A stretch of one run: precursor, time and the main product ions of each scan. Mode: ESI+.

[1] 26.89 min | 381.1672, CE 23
<productMz>55.9784 127.0649 128.1315 169.9365 202.0895 210.8264 381.1672</productMz>
<intensity>0.02 0.02 0.02 0.01 0.03 0.02 1.00</intensity>

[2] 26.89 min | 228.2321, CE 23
<productMz>50.3670 100.9340 115.7640 127.6575 189.7403 228.2320</productMz>
<intensity>0.03 0.03 0.03 0.03 0.03 1.00</intensity>

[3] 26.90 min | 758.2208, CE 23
<productMz>91.0575 149.0451 149.1785 167.0560 184.0738 221.0849 225.0432 228.9662 239.0956 243.1449 281.0514 299.0619 299.0826 341.0198 354.1358 355.0704 359.0284 415.0377 429.0889 503.1076 551.3469 758.2195</productMz>
<intensity>0.06 0.13 0.04 0.06 0.18 0.20 0.13 0.06 0.14 0.05 0.43 1.00 0.08 0.07 0.05 0.37 0.39 0.42 0.70 0.56 0.04 0.10</intensity>

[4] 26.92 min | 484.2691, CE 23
<productMz>72.0964 94.0896 129.0651 159.8531 199.8681 236.0645 484.2742</productMz>
<intensity>0.07 0.09 0.07 0.08 0.09 0.08 1.00</intensity>

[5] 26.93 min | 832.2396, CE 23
<productMz>90.0759 96.8532 113.1138 123.0235 221.0845 228.9656 239.0952 281.0515 299.0621 355.0699 415.0366 429.0894 488.0936 503.1083 743.0933 755.6995</productMz>
<intensity>0.06 0.05 0.07 0.06 0.11 0.11 0.12 0.15 0.26 1.00 0.11 0.13 0.05 0.11 0.07 0.06</intensity>

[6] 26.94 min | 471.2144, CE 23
<productMz>327.9016 381.7988 405.3218 471.2146</productMz>
<intensity>0.04 0.04 0.04 1.00</intensity>

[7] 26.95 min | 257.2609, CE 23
<productMz>202.0777</productMz>
<intensity>1.00</intensity>

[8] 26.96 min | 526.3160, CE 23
<productMz>77.0300 133.0864 148.8936 184.1138 202.0779 228.9665 327.2014</productMz>
<intensity>0.12 0.16 0.12 0.12 1.00 0.21 0.25</intensity>

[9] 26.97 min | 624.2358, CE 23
<productMz>66.0739 81.9843 220.9489 228.9641 264.8864 291.1670 401.2126 534.2189 611.6520</productMz>
<intensity>0.74 0.84 0.76 1.00 0.75 0.73 0.72 0.87 0.91</intensity>

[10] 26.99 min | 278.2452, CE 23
<productMz>85.0189 202.0896 225.0435 228.9619 237.2747 278.2453</productMz>
<intensity>0.03 0.05 0.04 0.04 0.04 1.00</intensity>

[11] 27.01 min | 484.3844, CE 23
<productMz>71.0019 101.1167 106.1316 202.0896 244.8631 467.3600</productMz>
<intensity>0.61 0.59 0.77 1.00 0.71 0.65</intensity>

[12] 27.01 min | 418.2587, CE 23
<productMz>67.9010 68.0363 223.2598 228.9688 269.9739 350.1785</productMz>
<intensity>0.44 0.55 0.48 1.00 0.47 0.48</intensity>

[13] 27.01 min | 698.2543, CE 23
<productMz>91.0801 98.9492 145.1596 202.0895 209.9011 228.9633 371.8109</productMz>
<intensity>0.47 0.52 0.49 1.00 0.50 0.90 0.58</intensity>

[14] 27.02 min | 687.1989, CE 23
<productMz>89.0599 138.1356 202.0896 228.9679 303.3400 339.4171 355.0684 356.0707 357.0690 362.0265 430.0898 431.0861 432.0868 590.2549</productMz>
<intensity>0.26 0.22 0.41 0.47 0.24 0.28 0.28 0.24 0.44 0.31 0.54 0.72 1.00 0.23</intensity>

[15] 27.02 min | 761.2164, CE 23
<productMz>80.9479 121.8404 184.0734 185.0779 188.8604 252.0311 267.1914 281.0515 283.0491 299.0615 300.0630 301.0595 429.0883 430.0897 505.1044 506.1070</productMz>
<intensity>0.07 0.05 1.00 0.06 0.05 0.05 0.05 0.07 0.07 0.10 0.05 0.07 0.07 0.06 0.06 0.09</intensity>

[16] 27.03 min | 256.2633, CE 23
<productMz>256.2631</productMz>
<intensity>1.00</intensity>

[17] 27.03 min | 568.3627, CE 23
<productMz>96.9987 114.0011 197.9362 202.0661 202.1915 228.9682 315.6613</productMz>
<intensity>0.40 0.44 0.43 1.00 0.43 0.51 0.45</intensity>

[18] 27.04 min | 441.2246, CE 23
<productMz>59.9420 141.8502 148.9373 215.0538 228.9624 266.0742 280.0328 331.9244 367.2549 441.2244</productMz>
<intensity>0.01 0.01 0.01 0.01 0.01 0.01 0.01 0.01 0.01 1.00</intensity>

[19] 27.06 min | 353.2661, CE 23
<productMz>71.0373 102.9086 154.9374 181.8721 228.9698 256.0570 353.2663</productMz>
<intensity>0.01 0.01 0.01 0.02 0.02 0.01 1.00</intensity>

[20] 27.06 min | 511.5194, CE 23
<productMz>89.0598 89.9813 109.0701 115.8919 122.8600 145.1238 202.0895 277.0759 490.5157</productMz>
<intensity>0.71 0.57 0.48 0.50 0.57 0.53 1.00 0.52 0.62</intensity>

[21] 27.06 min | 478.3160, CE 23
<productMz>78.0182 119.0524 361.2042 415.1425</productMz>
<intensity>1.00 0.90 0.89 0.98</intensity>

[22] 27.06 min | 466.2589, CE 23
<productMz>70.1805 71.2095 71.5378 74.2470 121.5233 185.6619 187.6615 190.6617 200.9492 203.6298 230.6750</productMz>
<intensity>0.71 0.81 0.82 0.84 0.79 0.71 0.67 0.75 0.78 0.77 1.00</intensity>

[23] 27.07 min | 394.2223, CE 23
<productMz>73.9635 154.1248 223.9561 341.7317</productMz>
<intensity>0.79 1.00 0.81 0.82</intensity>

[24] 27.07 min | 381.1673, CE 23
<productMz>86.1167 87.0550 99.9143 104.0784 209.0319 221.0411 381.1672</productMz>
<intensity>0.01 0.02 0.01 0.01 0.01 0.01 1.00</intensity>

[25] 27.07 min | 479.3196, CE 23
<productMz>53.0644 200.0609 202.0896 217.8260</productMz>
<intensity>0.51 0.64 1.00 0.61</intensity>

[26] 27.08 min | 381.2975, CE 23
<productMz>54.9024 242.3049 381.2975</productMz>
<intensity>0.02 0.03 1.00</intensity>

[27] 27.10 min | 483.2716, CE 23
<productMz>124.0014 133.0864 203.0692 244.9861 308.0421 428.2887 462.2385</productMz>
<intensity>0.68 1.00 0.55 0.62 0.63 0.95 0.62</intensity>

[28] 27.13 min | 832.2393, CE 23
<productMz>107.9670 150.8396 199.9263 221.0849 225.0441 228.9708 239.0949 281.0514 299.0620 355.0700 367.4358 415.0373 429.0889 503.1068</productMz>
<intensity>0.11 0.06 0.07 0.14 0.08 0.07 0.11 0.14 0.24 1.00 0.07 0.21 0.19 0.11</intensity>

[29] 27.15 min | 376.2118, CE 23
<productMz>63.0152 94.8555 202.0895 228.9698 359.9744 376.2121</productMz>
<intensity>0.45 0.41 0.86 1.00 0.53 0.74</intensity>

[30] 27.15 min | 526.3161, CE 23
<productMz>57.9281 65.9785 101.8494 247.2745 327.2015 346.8586 434.1951</productMz>
<intensity>0.78 0.65 0.75 0.65 1.00 0.70 0.79</intensity>

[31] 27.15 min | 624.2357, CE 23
<productMz>200.8742 211.0418 217.1751 228.9661 251.2956 303.9255</productMz>
<intensity>0.50 0.47 0.56 1.00 0.54 0.49</intensity>

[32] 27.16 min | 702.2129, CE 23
<productMz>76.0999 89.0599 103.8467 241.2258 270.0162 560.1917</productMz>
<intensity>0.79 1.00 0.81 0.81 0.77 0.85</intensity>

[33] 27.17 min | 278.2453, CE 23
<productMz>195.7663 251.3151 278.2455</productMz>
<intensity>0.10 0.10 1.00</intensity>

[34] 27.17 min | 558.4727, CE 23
<productMz>75.0368 85.9227 89.0600 129.9695 133.0866 228.9689 295.8701 322.3567 331.3654</productMz>
<intensity>0.78 0.75 0.78 1.00 0.91 0.99 0.75 0.81 0.95</intensity>

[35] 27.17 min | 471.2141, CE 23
<productMz>58.0672 62.0464 112.1030 184.9646 237.1339 258.0863 312.7928 402.7704 471.2144</productMz>
<intensity>0.04 0.04 0.05 0.05 0.06 0.04 0.05 0.04 1.00</intensity>

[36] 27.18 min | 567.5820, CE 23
<productMz>60.0115 61.9767 102.1311 202.0896 228.9648 244.1021</productMz>
<intensity>0.56 0.64 0.68 1.00 0.71 0.61</intensity>

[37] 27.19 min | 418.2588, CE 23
<productMz>105.0132 212.7529 228.9707 232.2926 341.3710 358.0147</productMz>
<intensity>0.81 0.80 1.00 0.76 0.81 0.90</intensity>

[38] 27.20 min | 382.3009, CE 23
<productMz>87.9075 87.9240 103.0679 164.0521 202.0778 215.1020 326.4066 382.3009</productMz>
<intensity>0.04 0.03 0.03 0.03 0.28 0.04 0.03 1.00</intensity>

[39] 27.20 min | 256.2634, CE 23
<productMz>202.0780 256.2633</productMz>
<intensity>0.01 1.00</intensity>

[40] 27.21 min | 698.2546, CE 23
<productMz>75.0433 88.9783 239.0946 255.0157 318.3247 330.6824 330.8991 436.7659</productMz>
<intensity>0.86 0.92 0.88 0.85 0.79 0.80 0.76 1.00</intensity>

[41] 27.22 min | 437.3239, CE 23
<productMz>80.0304 102.0926 135.0428 228.9704 281.1136 301.2106 437.3237</productMz>
<intensity>0.04 0.05 0.05 0.09 0.05 0.08 1.00</intensity>

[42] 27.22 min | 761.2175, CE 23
<productMz>94.0354 94.9932 107.9671 136.9270 141.1850 162.9563 184.0731 202.0780 230.7764 282.0527 299.0621 300.0627 301.0599 430.0883 431.0855 464.8760 471.3537 505.1051 506.1084 556.0067 685.2213</productMz>
<intensity>0.04 0.04 0.05 0.05 0.05 0.05 1.00 0.29 0.05 0.06 0.10 0.05 0.09 0.09 0.05 0.05 0.05 0.07 0.08 0.05 0.05</intensity>

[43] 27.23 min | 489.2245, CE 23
<productMz>78.9159 79.1009 88.9782 89.0461 202.0782 228.9645 377.1871 433.2505 489.2255</productMz>
<intensity>0.01 0.01 0.02 0.02 0.08 0.02 0.03 0.06 1.00</intensity>

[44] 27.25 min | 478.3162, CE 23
<productMz>64.0102 86.0288 109.1092 116.0798 357.8524</productMz>
<intensity>0.96 0.96 0.98 1.00 0.98</intensity>

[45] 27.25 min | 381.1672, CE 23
<productMz>83.0750 84.0646 228.9617 381.1672</productMz>
<intensity>0.01 0.01 0.02 1.00</intensity>

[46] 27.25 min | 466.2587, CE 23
<productMz>59.0280 127.0044 127.0112 199.8681 248.8521 264.3252 329.8797 392.0181 409.3826</productMz>
<intensity>1.00 0.85 0.97 0.86 0.97 0.89 0.94 0.90 0.80</intensity>

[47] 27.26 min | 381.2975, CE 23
<productMz>53.9384 82.8919 113.0080 123.9653 163.0397 200.0782 228.9695 281.8535 312.8549 381.2975</productMz>
<intensity>0.01 0.01 0.01 0.01 0.01 0.01 0.01 0.01 0.01 1.00</intensity>

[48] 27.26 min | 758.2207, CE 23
<productMz>149.0452 167.0561 184.0737 221.0847 225.0429 228.9620 239.0804 239.0959 281.0509 295.1034 299.0616 341.0182 355.0700 359.0291 415.0368 429.0894 503.1069 758.2194</productMz>
<intensity>0.14 0.06 0.19 0.26 0.07 0.05 0.04 0.14 0.50 0.09 1.00 0.20 0.53 0.31 0.42 0.59 0.54 0.08</intensity>

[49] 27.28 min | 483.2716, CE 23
<productMz>67.4855 67.4880 133.0856 134.5399 154.4547 170.5565 264.5220 373.7720 467.3555</productMz>
<intensity>0.61 0.60 1.00 0.67 0.70 0.66 0.70 0.66 0.64</intensity>

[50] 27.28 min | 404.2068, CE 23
<productMz>88.9781 98.0360 142.8635 160.9416 333.0224</productMz>
<intensity>1.00 0.90 0.82 0.92 0.96</intensity>

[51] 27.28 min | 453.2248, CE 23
<productMz>57.9527 72.9137 281.0744 435.3342 453.2244</productMz>
<intensity>0.06 0.06 0.05 0.07 1.00</intensity>

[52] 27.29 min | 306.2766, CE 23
<productMz>51.9021 53.9176 88.9781 92.8652 206.0997 228.9667 258.2354 258.9974 306.2766</productMz>
<intensity>0.03 0.03 0.03 0.02 0.03 0.05 0.02 0.02 1.00</intensity>

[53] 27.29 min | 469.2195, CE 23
<productMz>123.9605 147.8756 469.2198</productMz>
<intensity>0.06 0.07 1.00</intensity>

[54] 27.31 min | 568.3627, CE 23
<productMz>78.0385 95.0182 228.9621 277.8909 324.0306 537.3654</productMz>
<intensity>0.96 0.88 0.88 1.00 0.89 0.95</intensity>

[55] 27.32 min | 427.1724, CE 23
<productMz>65.9145 67.9992 109.1473 276.1965 354.3472 427.1723</productMz>
<intensity>0.04 0.04 0.04 0.04 0.04 1.00</intensity>

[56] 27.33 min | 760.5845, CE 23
<productMz>184.0733 202.0895 239.0954 281.0504 282.0516 283.0488 299.0620 300.0627 301.0601 355.0687 356.0715 357.0675 360.0306 361.0292 416.0381 417.0349 429.0886 430.0903 431.0860 504.1056 505.1052 760.5864</productMz>
<intensity>1.00 0.12 0.10 0.27 0.12 0.09 0.42 0.20 0.22 0.15 0.10 0.18 0.08 0.10 0.09 0.19 0.24 0.12 0.26 0.08 0.27 0.23</intensity>

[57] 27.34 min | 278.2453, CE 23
<productMz>57.8944 149.0236 202.0896 228.9714 256.2914 278.2455</productMz>
<intensity>0.16 0.35 0.27 0.20 0.17 1.00</intensity>

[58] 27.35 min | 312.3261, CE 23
<productMz>50.9940 74.9918 76.9588 83.0991 98.8934 132.0799 174.8037 205.9047 263.9647 286.1620 291.8183 298.3629 299.0601 312.3260</productMz>
<intensity>0.03 0.03 0.03 0.03 0.03 0.03 0.03 0.03 0.03 0.03 0.03 0.03 0.04 1.00</intensity>

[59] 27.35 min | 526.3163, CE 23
<productMz>111.9148 162.9116 202.0895 282.7713 327.2018 421.1142 441.2239</productMz>
<intensity>0.48 0.54 1.00 0.57 0.56 0.66 0.62</intensity>

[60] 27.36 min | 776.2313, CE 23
<productMz>117.9520 184.0733 185.0776 355.0699 490.0681 591.5350</productMz>
<intensity>0.17 1.00 0.24 0.27 0.22 0.98</intensity>

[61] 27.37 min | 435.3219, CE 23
<productMz>212.8703 329.1716 394.1772</productMz>
<intensity>0.98 1.00 1.00</intensity>

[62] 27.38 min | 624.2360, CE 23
<productMz>209.8119 246.9348 249.0411 348.8925 584.5267</productMz>
<intensity>0.84 0.94 0.87 1.00 0.94</intensity>

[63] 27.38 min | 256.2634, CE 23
<productMz>256.2631</productMz>
<intensity>1.00</intensity>

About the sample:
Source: Homo sapiens
MS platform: Thermo Orbitrap Exploris 240
Study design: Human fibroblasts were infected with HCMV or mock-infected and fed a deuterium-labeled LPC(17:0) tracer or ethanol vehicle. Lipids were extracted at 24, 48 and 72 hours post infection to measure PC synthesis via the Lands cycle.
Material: cultured fibroblast cells
Time: 48 hours post infection
Strain: HFF-hTERT fibroblasts
Treatment: HCMV infection (TB40/E-GFP)
Sample: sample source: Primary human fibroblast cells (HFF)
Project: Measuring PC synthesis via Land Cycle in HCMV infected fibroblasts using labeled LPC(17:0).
